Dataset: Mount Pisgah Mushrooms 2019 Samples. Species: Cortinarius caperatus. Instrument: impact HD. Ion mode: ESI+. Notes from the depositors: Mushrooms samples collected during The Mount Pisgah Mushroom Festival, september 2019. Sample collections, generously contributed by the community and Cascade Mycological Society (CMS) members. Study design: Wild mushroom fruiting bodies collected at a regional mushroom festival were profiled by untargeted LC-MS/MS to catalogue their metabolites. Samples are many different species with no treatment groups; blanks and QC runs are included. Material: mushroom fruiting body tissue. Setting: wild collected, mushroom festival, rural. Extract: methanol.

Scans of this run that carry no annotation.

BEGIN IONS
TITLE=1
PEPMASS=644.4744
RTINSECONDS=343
644.4744 100
474.3754 41
406.2375 22
236.1344 22
475.3789 12
388.2262 10
626.4641 9
642.4941 8
456.3641 7
407.2410 5
144.0792 4
627.4662 4
378.2421 4
237.1379 3
457.3686 2
476.3820 2
389.2302 2
162.0920 1
END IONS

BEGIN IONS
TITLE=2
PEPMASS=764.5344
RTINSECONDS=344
764.5343 100
761.6155 91
746.5242 59
498.3760 38
499.3795 30
762.6194 29
747.5276 28
484.2874 24
236.1343 18
760.6121 15
730.5648 11
502.2988 9
480.3652 9
748.5312 7
485.2911 7
500.3824 6
481.3681 6
731.5678 5
END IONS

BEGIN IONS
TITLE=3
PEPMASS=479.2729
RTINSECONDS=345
479.2735 100
371.2120 58
372.2151 17
325.2043 16
353.2000 16
229.0684 5
354.2044 4
373.2238 3
236.1328 3
326.2064 3
252.0358 3
355.2136 3
308.1002 2
364.1667 2
184.0544 2
477.2616 2
315.1860 2
251.0341 2
END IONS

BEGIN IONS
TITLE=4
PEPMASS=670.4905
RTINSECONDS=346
670.4908 100
500.3922 34
406.2377 19
236.1342 15
501.3957 11
388.2267 8
652.4802 8
482.3812 6
407.2411 4
653.4824 3
144.0791 3
587.3917 2
502.3989 2
389.2301 2
483.3854 2
237.1375 2
162.0913 1
654.4857 1
END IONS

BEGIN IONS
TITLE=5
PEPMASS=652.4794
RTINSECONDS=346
652.4796 100
390.2420 50
236.1343 17
498.3766 14
391.2458 11
372.2306 7
480.3653 5
499.3797 5
144.0794 3
237.1378 2
392.2469 2
481.3693 1
373.2344 1
162.0919 1
474.3746 1
END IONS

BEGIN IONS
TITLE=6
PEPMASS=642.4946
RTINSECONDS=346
331.2148 100
642.4944 85
500.3926 32
332.2183 24
236.1343 23
378.2422 19
640.4754 12
501.3961 9
474.3758 9
360.2298 6
482.3806 5
379.2423 4
362.2457 4
406.2366 4
333.2234 3
144.0795 3
237.1370 3
277.2022 3
END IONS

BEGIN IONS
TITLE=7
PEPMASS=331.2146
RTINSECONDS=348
331.2144 100
147.0939 27
133.0789 14
161.0398 10
109.0744 10
123.0902 9
135.0923 8
107.0583 8
149.0726 8
187.0915 7
95.0587 6
105.0436 6
139.0899 6
159.0952 6
79.0231 5
131.0624 5
203.0873 5
81.0404 5
END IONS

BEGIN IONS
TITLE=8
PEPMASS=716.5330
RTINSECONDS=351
666.4952 100
667.4985 45
474.3757 26
428.2582 12
668.5015 11
236.1340 8
475.3781 7
229.1276 7
529.3859 6
97.0369 5
714.5187 5
115.0498 5
456.3631 4
211.1167 4
335.2489 4
367.2366 4
429.2618 3
184.0545 3
END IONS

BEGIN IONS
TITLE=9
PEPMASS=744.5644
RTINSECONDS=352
586.4307 100
432.3272 93
724.5732 72
158.0595 70
340.2756 68
600.5061 65
194.0837 54
726.5555 54
626.4627 44
708.5436 41
587.4327 41
725.5769 34
348.1935 34
277.2030 31
692.5100 31
589.4823 29
256.1417 28
727.5547 26
END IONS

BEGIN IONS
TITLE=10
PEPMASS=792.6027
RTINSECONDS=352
756.5807 100
757.5842 51
496.3608 27
758.5876 14
497.3642 8
478.3492 5
236.1344 4
774.5908 3
759.5919 2
END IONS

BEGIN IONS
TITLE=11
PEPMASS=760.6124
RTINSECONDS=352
760.6118 100
498.3763 45
499.3799 14
236.1344 10
480.3650 8
481.3694 3
500.3828 2
184.0544 2
144.0793 1
746.5598 1
237.1375 1
END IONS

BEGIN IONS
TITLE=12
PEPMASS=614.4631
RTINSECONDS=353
614.4627 100
474.3753 37
376.2263 25
236.1340 21
475.3788 10
456.3647 7
611.4664 6
358.2153 6
377.2289 5
144.0794 4
612.4695 4
457.3685 2
162.0921 2
237.1365 2
476.3813 2
359.2158 1
95.0571 1
161.1104 1
END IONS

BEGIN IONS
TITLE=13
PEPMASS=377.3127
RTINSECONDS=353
157.0796 100
377.3127 69
159.0955 60
252.1724 14
158.0836 13
253.1795 12
251.1653 11
171.0965 11
149.1105 10
183.0978 10
211.1309 9
237.1481 8
197.1143 8
142.0552 7
160.0994 7
375.2970 7
107.0584 7
199.1300 6
END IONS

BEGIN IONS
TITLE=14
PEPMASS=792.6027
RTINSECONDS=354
756.5809 100
757.5844 51
496.3609 27
758.5884 14
497.3643 8
478.3495 5
236.1343 4
774.5910 3
759.5924 3
184.0540 2
END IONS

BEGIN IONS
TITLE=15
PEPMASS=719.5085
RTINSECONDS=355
719.5092 100
716.5312 9
367.2375 8
717.4628 5
717.5309 5
423.2668 5
184.0546 3
460.3598 3
313.2615 2
666.4975 2
368.2418 2
236.1354 2
303.2215 1
502.4090 1
631.4264 1
531.3914 1
619.3792 1
229.1269 1
END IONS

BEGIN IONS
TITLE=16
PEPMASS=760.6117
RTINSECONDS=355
760.6120 100
498.3763 49
499.3799 15
236.1343 12
480.3648 10
446.3425 4
600.4470 3
640.4789 3
500.3836 3
481.3684 3
722.5591 3
740.5707 2
144.0791 2
184.0543 2
208.1008 2
237.1384 2
172.0762 1
162.0916 1
END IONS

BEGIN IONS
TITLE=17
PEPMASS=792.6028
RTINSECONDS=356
756.5806 100
757.5842 51
496.3604 24
758.5886 14
497.3643 7
184.0543 7
774.5889 5
478.3495 4
236.1341 4
772.5744 4
587.4670 3
759.5927 3
775.5954 3
END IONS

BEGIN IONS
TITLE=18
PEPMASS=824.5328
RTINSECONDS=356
589.4829 100
674.4044 88
532.4342 71
467.3696 56
576.4245 51
590.4851 43
675.4071 39
184.0536 30
533.4367 26
313.2639 25
521.4182 23
822.5809 22
577.4282 22
468.3737 20
772.5748 18
277.2035 17
596.3796 16
584.3789 16
END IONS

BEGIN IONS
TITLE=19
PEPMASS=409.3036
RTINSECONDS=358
173.0760 100
171.0603 29
187.0926 15
174.0793 14
265.1447 12
283.1565 9
225.1111 7
213.1106 7
199.0933 6
158.0510 6
267.1601 6
145.0777 5
266.1501 5
409.3030 4
95.0570 4
157.0791 4
172.0645 4
135.0932 4
END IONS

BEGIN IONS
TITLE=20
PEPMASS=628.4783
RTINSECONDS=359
628.4788 100
474.3755 30
390.2419 20
236.1343 14
475.3793 9
456.3643 5
372.2308 5
391.2452 4
144.0792 2
237.1377 2
457.3674 2
476.3814 1
373.2335 1
162.0920 1
392.2477 1
END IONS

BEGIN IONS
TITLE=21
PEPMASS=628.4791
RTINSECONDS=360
628.4792 100
474.3754 37
390.2419 23
236.1343 19
475.3791 10
456.3639 7
372.2306 5
391.2457 5
144.0793 3
237.1378 2
457.3678 2
476.3814 2
373.2333 1
162.0916 1
392.2474 1
END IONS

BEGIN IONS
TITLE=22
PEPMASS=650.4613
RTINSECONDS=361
563.3907 100
564.3943 35
650.4607 28
576.4232 10
565.3972 7
547.3953 5
591.3862 4
307.1415 4
577.4276 3
391.2748 3
END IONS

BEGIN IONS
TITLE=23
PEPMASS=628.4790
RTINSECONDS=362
628.4790 100
474.3755 39
390.2416 24
236.1341 18
475.3797 11
456.3654 7
372.2304 6
391.2462 5
144.0793 3
237.1376 2
457.3682 2
476.3826 2
626.4639 2
162.0910 1
373.2353 1
611.4605 1
392.2496 1
467.3679 1
END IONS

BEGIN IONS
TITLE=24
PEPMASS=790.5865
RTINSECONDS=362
772.5762 100
773.5795 51
758.5962 38
774.5892 36
788.5704 20
184.0542 19
512.3563 19
496.3603 18
756.5807 18
759.5997 14
498.3756 14
775.5936 13
236.1337 8
790.5833 7
757.5836 7
776.6032 7
513.3616 6
497.3645 5
END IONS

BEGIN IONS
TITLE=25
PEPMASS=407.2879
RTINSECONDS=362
157.0799 100
145.0783 80
213.1467 78
185.1140 71
197.1139 70
159.0965 67
171.0971 66
173.0762 65
393.3096 65
199.0961 64
199.1307 62
269.1772 61
251.1635 60
265.1440 60
211.1328 58
133.0765 58
147.0938 57
209.1160 57
END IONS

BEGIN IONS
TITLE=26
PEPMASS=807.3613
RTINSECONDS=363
359.1386 100
247.0798 92
807.3608 59
471.1956 53
135.0181 32
583.2512 24
360.1420 20
695.3065 16
472.1992 14
654.4962 12
248.0834 12
776.6084 12
500.3928 10
794.6177 9
113.0337 8
584.2544 8
696.3102 7
792.6027 6
END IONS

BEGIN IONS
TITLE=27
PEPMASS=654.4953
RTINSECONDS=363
654.4952 100
500.3918 26
390.2419 21
236.1346 14
501.3951 8
391.2456 5
482.3809 5
372.2307 5
474.3752 2
144.0793 2
416.2589 2
483.3838 2
237.1373 2
502.3982 1
162.0916 1
373.2333 1
626.4650 1
392.2469 1
END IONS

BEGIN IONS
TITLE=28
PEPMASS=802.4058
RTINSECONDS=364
113.0337 100
359.1383 61
247.0795 60
800.5925 41
471.1953 33
95.0211 20
135.0182 19
583.2497 16
474.3756 15
786.5930 12
695.3052 11
225.0961 9
184.0535 8
207.0844 8
236.1336 7
764.5696 7
114.0372 6
626.4633 6
END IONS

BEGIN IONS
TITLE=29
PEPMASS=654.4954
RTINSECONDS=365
654.4953 100
500.3922 36
390.2422 25
236.1345 21
501.3959 11
372.2309 6
482.3811 6
391.2445 6
144.0792 3
237.1372 2
502.3979 2
483.3852 2
162.0921 1
474.3737 1
373.2333 1
652.4761 1
392.2478 1
109.0748 1
END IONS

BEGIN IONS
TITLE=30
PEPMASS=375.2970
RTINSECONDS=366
375.2967 100
250.1561 63
249.1491 62
251.1641 43
235.1322 42
157.0789 36
209.1157 31
236.1363 23
223.1320 22
195.0979 19
234.1251 12
207.0987 11
221.1161 10
211.1299 10
210.1208 9
197.1137 9
183.0952 8
222.1238 8
END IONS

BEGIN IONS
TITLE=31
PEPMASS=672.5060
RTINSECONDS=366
672.5057 100
502.4083 31
406.2374 18
236.1341 14
503.4117 9
388.2269 7
654.4954 7
670.4907 5
484.3954 5
669.5135 5
407.2394 4
655.4964 3
184.0542 3
237.1375 2
504.4122 2
389.2323 2
144.0788 2
500.3946 1
END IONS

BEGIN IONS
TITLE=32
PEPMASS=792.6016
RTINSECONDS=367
774.5910 100
775.5944 50
772.5756 40
758.5966 38
789.5735 27
790.5817 25
498.3762 24
776.6016 23
773.5788 22
759.6005 18
184.0547 14
496.3605 12
512.3572 11
792.5998 11
236.1339 11
589.4825 10
514.3706 8
760.6110 7
END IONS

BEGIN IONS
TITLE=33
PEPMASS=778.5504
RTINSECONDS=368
778.5503 100
746.5234 60
747.5272 28
484.2874 23
498.3774 12
695.5243 9
516.3148 9
236.1341 8
748.5308 7
474.3761 6
485.2904 6
184.0541 5
480.3655 4
499.3774 3
517.3175 3
696.5294 3
313.2644 3
776.5666 3
END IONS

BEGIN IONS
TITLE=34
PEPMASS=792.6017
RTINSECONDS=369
774.5901 100
775.5943 48
776.6022 25
772.5754 23
790.5825 18
496.3602 16
789.5740 16
758.5955 15
498.3759 14
773.5801 12
514.3704 11
184.0544 10
792.6005 9
760.6107 9
756.5789 9
236.1338 9
777.6071 8
512.3552 7
END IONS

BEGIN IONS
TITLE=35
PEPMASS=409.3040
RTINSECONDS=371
236.1406 100
409.3037 54
237.1450 25
229.1424 23
284.1653 18
201.1093 13
221.1160 13
173.0766 13
267.1605 11
391.2925 11
266.1533 10
285.1724 8
171.0955 8
227.1262 7
235.1315 7
231.1610 6
143.0636 6
157.0792 6
END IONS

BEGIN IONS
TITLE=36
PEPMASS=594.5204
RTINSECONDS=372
594.5203 100
406.3986 82
407.4022 26
172.0771 4
408.4048 4
577.4965 4
576.5099 3
477.4739 3
246.1670 2
229.1393 2
184.0538 2
578.4986 2
494.4993 2
END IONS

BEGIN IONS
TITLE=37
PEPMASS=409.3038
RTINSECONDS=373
409.3036 100
284.1646 93
285.1701 31
267.1608 24
201.1094 21
228.1344 16
269.1408 13
365.2755 13
227.1266 13
173.0761 11
283.1570 9
266.1528 9
229.1415 8
251.1288 7
241.1435 7
171.0963 6
183.0972 6
391.2919 6
END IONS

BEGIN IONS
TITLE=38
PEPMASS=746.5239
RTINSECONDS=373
746.5231 100
484.2872 25
498.3767 10
236.1343 9
485.2906 7
480.3647 4
499.3799 3
466.2768 3
589.4805 2
144.0792 2
657.5071 2
484.3593 2
744.5787 2
743.4749 2
603.4614 2
167.0495 2
313.2640 2
486.2939 1
END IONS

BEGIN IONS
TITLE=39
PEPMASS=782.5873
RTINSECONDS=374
782.5889 100
695.5241 84
696.5275 39
474.3758 16
708.5566 12
697.5320 10
184.0544 8
709.5596 6
415.2766 5
766.5862 5
764.5703 4
768.6011 4
475.3791 4
628.4785 4
236.1341 4
481.2888 4
750.5891 3
313.2635 3
END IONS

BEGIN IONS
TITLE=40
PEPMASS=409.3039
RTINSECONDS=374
284.1650 100
409.3037 86
391.2918 30
285.1704 29
407.2875 28
267.1609 23
201.1099 22
228.1349 18
227.1273 18
269.1402 16
173.0755 14
266.1530 12
365.2750 11
283.1563 11
171.0973 10
83.0557 10
241.1442 9
229.1415 9
END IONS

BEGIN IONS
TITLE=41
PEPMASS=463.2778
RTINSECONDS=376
463.2779 100
355.2162 37
356.2198 9
373.2283 1
131.0225 1
357.2226 1
END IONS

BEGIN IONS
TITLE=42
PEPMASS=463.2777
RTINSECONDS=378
463.2776 100
355.2158 37
356.2203 9
236.1322 4
461.2949 2
151.0539 2
460.3417 2
184.0580 2
118.0614 2
461.3364 1
460.4066 1
109.0741 1
131.0250 1
357.2202 1
119.0591 1
147.0929 1
373.2304 1
147.0594 1
END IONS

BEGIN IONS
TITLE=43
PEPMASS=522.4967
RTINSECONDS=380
406.3984 100
522.4966 81
407.4015 33
505.4706 6
157.1117 5
408.4051 5
211.0770 3
174.1399 3
313.2630 3
156.1284 3
506.4723 2
END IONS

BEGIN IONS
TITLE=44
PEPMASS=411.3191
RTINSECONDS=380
173.0758 100
191.0882 72
183.0977 33
409.3047 33
155.0638 30
411.3182 28
267.1603 27
171.0961 25
69.0382 24
393.3081 22
175.0913 21
265.1454 19
83.0561 19
223.1329 17
195.0982 17
213.1100 17
249.1504 16
109.0744 16
END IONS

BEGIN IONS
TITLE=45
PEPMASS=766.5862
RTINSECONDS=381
748.5755 100
766.5857 78
749.5796 50
474.3754 37
750.5865 24
763.6227 17
236.1344 13
510.3404 13
475.3788 9
764.6378 8
751.5939 6
472.3593 6
762.6214 6
456.3653 6
500.3828 5
511.3445 4
499.3784 4
732.5786 4
END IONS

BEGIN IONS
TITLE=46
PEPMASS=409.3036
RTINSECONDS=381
407.2880 100
255.1246 26
409.3016 24
365.2750 23
183.0979 20
227.1271 20
283.1575 13
267.1240 13
173.0764 13
185.1124 12
171.0973 11
268.1683 11
209.1155 9
254.1534 9
197.1143 8
215.1253 8
267.1606 7
228.1336 7
END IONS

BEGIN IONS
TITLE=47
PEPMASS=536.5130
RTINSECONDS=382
406.3982 100
536.5128 89
407.4016 32
519.4874 4
408.4048 4
114.0653 4
171.1290 4
188.1570 3
END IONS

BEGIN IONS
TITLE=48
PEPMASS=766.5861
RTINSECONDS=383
748.5753 100
766.5853 82
749.5788 50
474.3758 34
763.6232 33
750.5854 25
236.1335 17
764.6378 16
481.2897 15
510.3406 12
472.3608 11
762.6173 11
475.3795 9
500.3848 9
751.5928 8
764.5718 7
499.3792 7
626.4652 6
END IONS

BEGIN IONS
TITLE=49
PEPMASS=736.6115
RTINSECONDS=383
736.6108 100
474.3759 35
597.4871 17
236.1340 13
498.3763 13
475.3786 10
734.5963 8
598.4905 6
456.3630 5
480.3655 4
499.3801 4
599.5011 4
144.0789 2
446.3434 2
472.3608 2
720.5412 2
476.3805 2
317.2375 2
END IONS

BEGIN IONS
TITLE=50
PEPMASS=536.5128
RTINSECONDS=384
536.5129 100
406.3982 84
407.4015 27
100.0481 6
519.4885 5
171.1290 4
408.4041 3
188.1567 3
114.0654 3
420.4136 3
518.5026 2
520.4898 2
END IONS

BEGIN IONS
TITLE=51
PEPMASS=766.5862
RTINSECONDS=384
748.5751 100
766.5841 67
749.5786 50
474.3753 35
481.2885 32
763.6232 19
750.5852 18
482.2950 16
510.3399 14
236.1340 12
764.6372 10
317.2345 10
475.3795 10
764.5700 7
762.6176 6
456.3651 5
500.3839 5
751.5895 5
END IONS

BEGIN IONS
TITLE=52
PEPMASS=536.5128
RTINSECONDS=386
536.5125 100
406.3980 64
407.4016 21
100.0481 12
420.4145 5
519.4881 5
171.1295 4
188.1572 3
408.4055 3
114.0653 2
518.5018 2
520.4879 2
421.4170 2
END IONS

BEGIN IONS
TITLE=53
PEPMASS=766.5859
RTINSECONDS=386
748.5748 100
763.6234 95
766.5842 88
750.5883 76
474.3753 69
764.6393 52
749.5778 50
764.5682 49
481.2888 38
236.1342 35
762.6190 31
732.5798 30
751.5941 29
752.6034 25
500.3845 23
734.5937 19
499.3791 19
482.2948 19
END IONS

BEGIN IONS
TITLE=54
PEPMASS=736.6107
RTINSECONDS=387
736.6107 100
474.3748 35
498.3759 13
236.1340 12
475.3784 9
467.3689 8
456.3632 5
734.5939 5
480.3647 4
521.4171 4
499.3793 4
589.4819 3
468.3730 2
144.0786 2
597.4900 2
476.3814 2
733.5244 2
599.5056 2
END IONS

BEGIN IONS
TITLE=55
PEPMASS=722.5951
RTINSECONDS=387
722.5948 100
460.3587 33
498.3761 13
236.1341 11
461.3620 10
442.3476 5
480.3645 4
499.3782 4
719.5055 2
720.5116 2
474.3730 2
313.2639 2
144.0783 2
462.3647 1
277.2021 1
443.3511 1
162.0917 1
621.4872 1
END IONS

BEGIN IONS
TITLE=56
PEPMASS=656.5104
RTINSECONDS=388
656.5101 100
502.4081 29
390.2411 21
236.1341 21
654.4990 12
503.4102 11
653.4794 5
391.2445 5
372.2305 4
484.3942 4
313.2619 3
303.2225 3
613.4824 3
237.1374 3
144.0796 2
277.2012 2
474.3729 2
614.4805 2
END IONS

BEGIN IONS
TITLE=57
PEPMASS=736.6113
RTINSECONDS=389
736.6114 100
474.3755 34
498.3762 13
475.3786 11
236.1341 11
456.3643 5
734.5948 4
499.3799 4
480.3650 4
521.4177 2
467.3681 2
476.3802 2
144.0789 2
589.4812 1
457.3664 1
237.1373 1
597.4871 1
481.3691 1
END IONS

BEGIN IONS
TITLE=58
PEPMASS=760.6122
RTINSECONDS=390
760.6120 100
498.3763 50
499.3798 14
236.1341 12
480.3646 9
500.3858 3
481.3688 3
144.0794 2
237.1379 1
671.5240 1
184.0547 1
599.5021 1
END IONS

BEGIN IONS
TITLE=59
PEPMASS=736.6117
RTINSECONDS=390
736.6111 100
474.3755 35
498.3763 13
236.1343 11
475.3778 10
456.3651 5
499.3796 5
734.5951 4
480.3647 4
467.3686 3
476.3829 2
144.0796 2
481.3670 1
457.3682 1
237.1385 1
500.3851 1
589.4837 1
162.0909 1
END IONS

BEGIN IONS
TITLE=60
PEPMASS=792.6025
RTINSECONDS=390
184.0541 100
790.5861 72
792.5997 51
774.5914 44
498.3757 29
775.5948 22
776.6044 21
652.4791 18
236.1336 15
772.5751 13
528.3512 11
512.3546 9
499.3797 9
756.5807 9
777.6097 8
703.5139 8
500.3900 8
773.5783 8
END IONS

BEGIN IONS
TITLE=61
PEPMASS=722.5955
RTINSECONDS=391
722.5952 100
460.3591 34
498.3765 13
236.1339 11
461.3619 10
442.3478 5
499.3789 4
480.3651 4
474.3749 2
443.3501 2
462.3662 2
237.1379 1
144.0785 1
719.5027 1
706.5634 1
194.0842 1
708.5457 1
481.3693 1
END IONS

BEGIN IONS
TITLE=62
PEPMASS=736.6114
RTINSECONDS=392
736.6111 100
474.3754 33
498.3759 13
236.1342 11
475.3788 10
456.3648 5
499.3794 4
480.3647 4
467.3683 3
734.5962 3
476.3807 2
144.0793 1
457.3672 1
481.3679 1
237.1376 1
500.3840 1
162.0918 1
589.4806 1
END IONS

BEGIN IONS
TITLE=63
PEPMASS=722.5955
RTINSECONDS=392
722.5955 100
460.3592 36
498.3762 14
236.1341 13
461.3628 10
442.3475 5
499.3800 4
480.3650 4
474.3745 2
462.3647 2
144.0788 2
237.1373 2
443.3515 2
481.3695 1
719.5068 1
162.0910 1
500.3842 1
599.5015 1
END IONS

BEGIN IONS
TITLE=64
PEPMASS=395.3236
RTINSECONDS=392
375.2962 100
249.1488 48
250.1564 36
376.2996 26
211.1308 21
251.1638 21
235.1323 17
157.0795 17
225.1475 15
223.1320 15
209.1151 14
197.1140 12
183.0969 12
199.1297 11
253.1808 11
195.0979 10
69.0379 10
83.0554 9
END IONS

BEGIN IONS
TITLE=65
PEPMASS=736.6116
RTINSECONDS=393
736.6116 100
474.3753 35
498.3763 14
236.1341 11
475.3788 10
456.3642 5
499.3803 4
480.3646 4
695.5577 4
734.5956 3
608.4897 2
144.0793 2
476.3805 2
457.3677 1
467.3691 1
481.3698 1
237.1371 1
696.5589 1
END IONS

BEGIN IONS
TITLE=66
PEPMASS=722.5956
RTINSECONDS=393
722.5954 100
460.3596 36
498.3760 13
236.1344 12
461.3630 10
442.3484 5
499.3799 4
480.3659 4
462.3669 2
474.3755 2
144.0796 2
237.1376 2
708.5413 1
443.3534 1
481.3686 1
706.5632 1
162.0911 1
719.5038 1
END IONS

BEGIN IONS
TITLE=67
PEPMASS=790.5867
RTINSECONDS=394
790.5864 100
498.3764 24
772.5770 20
774.5912 18
184.0541 14
528.3508 11
776.6071 11
773.5806 11
236.1343 10
499.3797 8
775.5955 8
510.3413 7
685.5067 6
703.5139 6
500.3903 6
652.4803 5
480.3658 5
777.6116 4
END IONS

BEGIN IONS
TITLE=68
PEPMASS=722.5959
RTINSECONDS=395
722.5956 100
460.3594 35
498.3758 13
236.1343 12
461.3630 9
442.3492 5
499.3797 4
480.3659 4
708.5461 3
706.5632 2
144.0794 2
474.3757 2
462.3665 2
481.3689 2
237.1374 1
158.0591 1
443.3528 1
194.0841 1
END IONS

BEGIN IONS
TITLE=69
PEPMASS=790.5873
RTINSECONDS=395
790.5861 100
772.5762 23
774.5916 21
498.3770 20
184.0539 18
703.5141 15
528.3508 13
773.5794 12
236.1342 11
776.6060 10
775.5943 9
510.3403 8
704.5190 8
500.3908 6
685.5056 6
499.3792 6
480.3661 5
512.3553 5
END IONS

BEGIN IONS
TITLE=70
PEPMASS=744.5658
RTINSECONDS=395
292.2516 100
564.4970 50
546.4849 39
280.2507 36
310.2635 36
167.0497 35
484.3598 34
293.2525 25
272.2452 24
565.5001 20
290.2363 19
275.2251 18
364.3127 18
453.2946 18
264.2556 17
547.4892 17
130.0623 14
562.4822 14
END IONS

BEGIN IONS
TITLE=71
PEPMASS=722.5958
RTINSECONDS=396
722.5957 100
460.3597 39
236.1344 15
498.3767 15
461.3628 12
442.3488 5
499.3802 5
480.3647 5
708.5433 3
706.5638 2
144.0791 2
194.0839 2
474.3752 2
462.3663 2
340.2758 2
158.0596 2
237.1372 1
432.3271 1
END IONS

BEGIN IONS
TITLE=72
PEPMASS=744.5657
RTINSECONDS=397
484.3601 100
657.5072 79
130.0620 39
658.5103 33
167.0499 29
485.3640 26
486.3737 19
222.1170 18
292.2517 16
670.5402 15
742.5811 13
84.0514 13
184.0549 12
741.5699 12
290.2367 12
723.5617 12
700.5905 12
600.5068 11
END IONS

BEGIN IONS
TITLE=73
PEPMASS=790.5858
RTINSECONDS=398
790.5852 100
703.5140 65
184.0541 30
704.5178 28
498.3758 19
772.5752 14
774.5894 14
236.1338 11
500.3912 9
687.5197 9
773.5797 8
776.6071 8
705.5201 7
731.5093 6
499.3800 5
775.5945 5
512.3555 5
528.3510 5
END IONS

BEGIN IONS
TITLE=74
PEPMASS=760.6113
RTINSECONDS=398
760.6110 100
573.4865 97
498.3759 50
574.4897 39
671.5228 34
758.5935 23
236.1339 16
672.5262 14
499.3789 14
500.3889 11
317.2360 11
313.2631 11
480.3651 10
575.4934 9
184.0540 9
474.3761 8
261.2074 7
348.2452 5
END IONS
